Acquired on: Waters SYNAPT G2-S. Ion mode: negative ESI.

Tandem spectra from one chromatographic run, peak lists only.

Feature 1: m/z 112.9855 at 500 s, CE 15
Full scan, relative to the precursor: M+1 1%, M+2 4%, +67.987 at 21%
80.624 199
99.922 377
99.926 999

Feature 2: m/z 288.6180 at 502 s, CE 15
96.961 621
135.030 660
138.912 285
260.722 999

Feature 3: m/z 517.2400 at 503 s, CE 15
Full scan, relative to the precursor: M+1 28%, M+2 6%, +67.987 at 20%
97.989 50
101.039 35
129.021 41
238.835 39
279.924 38
333.244 66
431.234 30
445.374 33
449.254 999
450.257 317
450.306 34
451.261 36
452.271 35
517.242 127

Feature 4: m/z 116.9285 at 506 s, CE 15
99.925 999
100.924 173

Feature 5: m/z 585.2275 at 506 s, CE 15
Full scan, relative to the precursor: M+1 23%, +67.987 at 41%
163.005 999
174.969 512
223.204 948
267.171 640
316.761 794
347.134 435
406.744 794
409.293 563
450.259 948
521.091 640
534.939 794
537.243 897
538.799 717
539.201 563

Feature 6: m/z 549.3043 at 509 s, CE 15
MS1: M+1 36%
87.100 204
192.927 194
276.882 262
304.822 175
344.898 281
345.127 252
355.028 194
372.262 271
376.248 330
439.833 213
477.229 271
493.230 252
542.691 514
549.307 999

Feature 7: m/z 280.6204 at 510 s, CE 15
96.959 843
106.979 422
115.049 843
159.885 999
191.840 311
209.191 688
215.167 910
221.083 621
268.083 666

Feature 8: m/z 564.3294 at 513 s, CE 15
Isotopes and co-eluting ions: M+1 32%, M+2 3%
112.985 482
230.252 482
232.830 396
261.888 568
267.825 465
281.250 500
288.114 500
313.238 413
357.832 465
397.472 431
397.853 362
485.291 379
504.303 999
505.306 482

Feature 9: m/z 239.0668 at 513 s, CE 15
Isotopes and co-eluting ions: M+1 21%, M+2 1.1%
76.968 408
116.921 285
132.903 571
150.054 285
150.916 999
195.179 469

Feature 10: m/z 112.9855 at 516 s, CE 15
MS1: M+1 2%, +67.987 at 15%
61.827 533
69.505 345
99.925 500
100.098 999

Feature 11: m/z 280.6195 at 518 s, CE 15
96.959 306
134.895 326
183.010 999
184.015 673
184.877 486
239.199 652

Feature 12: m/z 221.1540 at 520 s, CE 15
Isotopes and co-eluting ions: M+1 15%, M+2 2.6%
97.129 358
103.913 242
109.039 408
156.940 227
180.069 469
202.859 408
205.125 954
206.128 363
221.151 999

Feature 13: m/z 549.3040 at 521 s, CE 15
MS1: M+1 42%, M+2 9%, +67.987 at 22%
85.029 256
113.023 378
192.929 405
193.035 432
264.102 486
310.852 378
325.244 324
327.990 283
354.774 297
373.260 405
373.275 405
374.273 364
493.170 297
549.299 999

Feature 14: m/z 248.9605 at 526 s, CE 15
114.934 999
116.931 500
204.147 605
233.833 368

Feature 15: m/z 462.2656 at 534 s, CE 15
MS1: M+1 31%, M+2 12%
106.980 17
171.866 13
199.071 17
246.890 10
260.874 11
314.141 14
333.852 11
379.276 16
396.285 14
397.922 20
422.146 18
433.322 16
446.229 25
462.267 999

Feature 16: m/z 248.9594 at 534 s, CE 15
160.891 666
169.030 666
232.828 999

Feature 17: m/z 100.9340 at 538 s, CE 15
54.480 999
78.589 758

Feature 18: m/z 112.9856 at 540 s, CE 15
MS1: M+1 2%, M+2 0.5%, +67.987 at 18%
99.925 999

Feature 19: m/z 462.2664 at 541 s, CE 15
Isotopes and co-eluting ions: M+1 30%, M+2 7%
102.948 32
146.941 25
191.092 15
193.093 38
326.808 22
348.127 18
365.003 27
375.289 22
377.744 25
401.299 20
425.352 29
447.246 22
456.466 22
462.266 999

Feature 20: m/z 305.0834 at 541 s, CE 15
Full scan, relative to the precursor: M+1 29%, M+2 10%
79.956 845
96.959 692
99.927 999
121.029 487
124.043 384
201.039 512
206.005 845
241.855 487
305.082 487

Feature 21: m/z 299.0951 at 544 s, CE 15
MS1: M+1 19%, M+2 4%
84.938 400
85.939 734
116.927 387
165.121 306
197.023 740
197.029 503
197.901 673
201.190 468
214.913 449
237.096 999
240.762 550
242.019 632
281.081 428
281.246 408

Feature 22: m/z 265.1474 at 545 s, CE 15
79.957 300
92.027 360
96.960 999
98.884 300
145.079 879
154.062 559
159.890 740
161.944 300
164.038 599
222.160 819
249.052 579

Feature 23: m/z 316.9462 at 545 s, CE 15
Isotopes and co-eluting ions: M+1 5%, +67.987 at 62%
99.926 345
116.927 509
124.008 309
143.109 272
166.049 418
177.125 999
182.002 291
195.050 890
198.880 291
206.163 416
225.224 726
274.222 400
274.782 781

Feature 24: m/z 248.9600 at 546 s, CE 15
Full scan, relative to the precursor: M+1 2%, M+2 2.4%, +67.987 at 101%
156.907 173
205.158 999
206.155 113
219.765 146
231.032 206

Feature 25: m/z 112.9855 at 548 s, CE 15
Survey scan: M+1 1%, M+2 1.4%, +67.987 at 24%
99.926 999

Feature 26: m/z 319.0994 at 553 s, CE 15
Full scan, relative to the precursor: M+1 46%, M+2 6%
99.925 701
114.936 999
116.930 298
117.928 526
124.881 386
130.031 508
155.064 631
170.085 333
229.880 421
276.877 368
279.069 403
283.801 280
294.109 386

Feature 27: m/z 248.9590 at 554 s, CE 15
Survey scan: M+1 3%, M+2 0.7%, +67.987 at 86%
99.926 377
125.024 600
135.873 503
145.026 930
156.122 377
159.000 980
159.893 478
160.903 955
162.998 377
166.049 498
166.055 999
172.031 402

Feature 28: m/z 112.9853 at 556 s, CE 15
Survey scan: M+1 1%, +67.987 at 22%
92.517 528
97.260 128
99.089 179
99.926 999

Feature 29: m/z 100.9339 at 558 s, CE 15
63.533 999
65.428 861

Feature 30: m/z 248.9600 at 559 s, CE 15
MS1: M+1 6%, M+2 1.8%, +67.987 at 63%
52.018 512
116.927 538
116.931 999
129.938 427
159.164 825
229.827 683
235.121 512

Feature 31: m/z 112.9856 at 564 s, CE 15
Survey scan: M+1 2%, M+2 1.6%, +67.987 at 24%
99.926 999

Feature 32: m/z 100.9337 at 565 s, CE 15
99.928 558
100.925 999

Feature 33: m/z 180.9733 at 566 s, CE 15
105.961 999
137.966 999

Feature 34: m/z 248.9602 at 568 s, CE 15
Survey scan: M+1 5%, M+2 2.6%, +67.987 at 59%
148.901 999
182.040 377
182.052 396
219.089 302

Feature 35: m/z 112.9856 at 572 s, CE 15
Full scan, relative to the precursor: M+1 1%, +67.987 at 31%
89.142 319
99.926 999

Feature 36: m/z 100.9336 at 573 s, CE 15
99.925 294
100.106 234
100.925 999
100.934 264

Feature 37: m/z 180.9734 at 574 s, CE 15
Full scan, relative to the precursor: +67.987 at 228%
79.029 999
94.916 560
117.034 366
120.052 658

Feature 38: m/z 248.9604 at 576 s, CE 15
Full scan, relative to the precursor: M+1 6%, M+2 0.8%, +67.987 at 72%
116.028 645
148.896 709
159.893 999
163.086 580
234.111 999
237.043 642

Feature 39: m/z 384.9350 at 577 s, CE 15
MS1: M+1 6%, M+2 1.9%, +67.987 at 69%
92.944 704
95.064 540
112.987 917
128.928 524
136.895 372
136.911 999
138.912 983
148.899 410
205.941 426
206.899 770
225.909 295
295.229 459
309.920 590
340.157 360

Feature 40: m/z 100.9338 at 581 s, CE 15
99.927 359
100.927 827
100.935 999

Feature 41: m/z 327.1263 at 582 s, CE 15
100.934 985
116.930 999
145.923 277
146.936 430
165.022 305
183.010 291
184.013 555
219.860 264
230.160 291
262.923 347
268.180 333
284.138 291
308.794 319
327.125 749

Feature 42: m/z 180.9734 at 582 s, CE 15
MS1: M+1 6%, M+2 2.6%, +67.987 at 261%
87.301 999
99.925 500

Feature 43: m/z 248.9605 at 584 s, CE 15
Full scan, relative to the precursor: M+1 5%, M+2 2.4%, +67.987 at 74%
112.985 874
116.928 350
125.932 999
205.125 450
208.863 472
233.997 924
234.113 874

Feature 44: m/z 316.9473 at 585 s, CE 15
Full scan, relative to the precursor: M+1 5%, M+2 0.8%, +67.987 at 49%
99.925 295
112.985 377
116.930 557
134.061 360
135.893 540
157.061 999
174.952 344
188.003 295
205.819 540
206.894 262
207.042 279
251.120 328
299.199 279

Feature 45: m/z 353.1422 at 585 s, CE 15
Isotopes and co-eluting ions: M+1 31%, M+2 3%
82.942 297
116.929 921
137.037 359
137.977 375
218.953 437
257.116 312
281.151 406
282.290 640
285.246 312
293.286 390
310.151 390
311.169 999
336.241 406
337.217 687

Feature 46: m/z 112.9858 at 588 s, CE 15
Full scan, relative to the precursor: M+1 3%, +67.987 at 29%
99.927 999

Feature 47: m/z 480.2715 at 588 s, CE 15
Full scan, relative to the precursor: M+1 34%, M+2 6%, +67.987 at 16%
102.936 468
116.929 676
139.910 485
183.012 426
195.053 294
199.853 309
233.840 455
300.812 338
309.960 294
375.043 411
394.276 500
408.216 353
412.285 999
413.297 338

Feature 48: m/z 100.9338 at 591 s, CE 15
83.930 526
100.933 999

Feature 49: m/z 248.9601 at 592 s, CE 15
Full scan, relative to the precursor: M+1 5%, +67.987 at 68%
68.002 703
99.930 592
142.952 999
188.991 703
194.035 518
234.118 666

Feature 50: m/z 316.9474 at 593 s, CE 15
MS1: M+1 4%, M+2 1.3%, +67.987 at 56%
112.985 999
116.928 159
119.011 330
134.894 181
138.911 213
141.941 244
147.025 202
159.044 510
159.893 170
192.963 244
197.057 234
199.852 765
206.897 266
304.109 276

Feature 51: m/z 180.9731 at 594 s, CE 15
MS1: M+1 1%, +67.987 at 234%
92.960 609
99.994 999
100.332 970
140.928 554
153.565 900

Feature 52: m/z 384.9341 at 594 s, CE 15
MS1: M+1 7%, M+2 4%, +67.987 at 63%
92.920 191
112.985 999
114.991 180
116.930 292
138.909 965
180.975 202
199.854 483
229.117 213
243.072 236
249.035 292
310.066 247

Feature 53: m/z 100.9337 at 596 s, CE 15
99.925 999
100.932 519
100.936 980

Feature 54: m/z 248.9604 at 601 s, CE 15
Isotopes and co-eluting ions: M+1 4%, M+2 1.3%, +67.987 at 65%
100.933 632
112.985 999
223.261 759

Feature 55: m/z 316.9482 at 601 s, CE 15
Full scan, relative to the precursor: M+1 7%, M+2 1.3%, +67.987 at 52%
99.926 392
114.934 427
116.928 999
137.026 500
196.898 375
216.959 410
217.020 392
232.828 446
233.058 518
242.061 446
255.022 375
257.833 375
286.033 518
292.051 482

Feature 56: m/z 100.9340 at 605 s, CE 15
83.931 880
100.935 999

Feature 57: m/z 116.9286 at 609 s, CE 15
99.926 999
100.925 366
109.364 157
116.929 644

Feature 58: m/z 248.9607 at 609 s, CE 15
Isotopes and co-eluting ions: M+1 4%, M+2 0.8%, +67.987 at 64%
112.986 759
183.138 999

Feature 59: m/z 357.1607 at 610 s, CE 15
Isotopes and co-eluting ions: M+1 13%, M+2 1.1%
85.938 409
89.024 603
100.933 920
115.920 492
116.925 336
116.929 828
118.931 412
137.037 904
225.221 476
253.123 381
297.148 381
299.148 666
316.698 999
357.164 698

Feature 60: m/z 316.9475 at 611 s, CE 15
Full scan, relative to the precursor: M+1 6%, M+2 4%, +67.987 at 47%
99.925 662
112.984 719
115.921 999
116.930 700
138.905 360
151.943 284
207.067 341
245.946 303
249.049 303
257.989 341
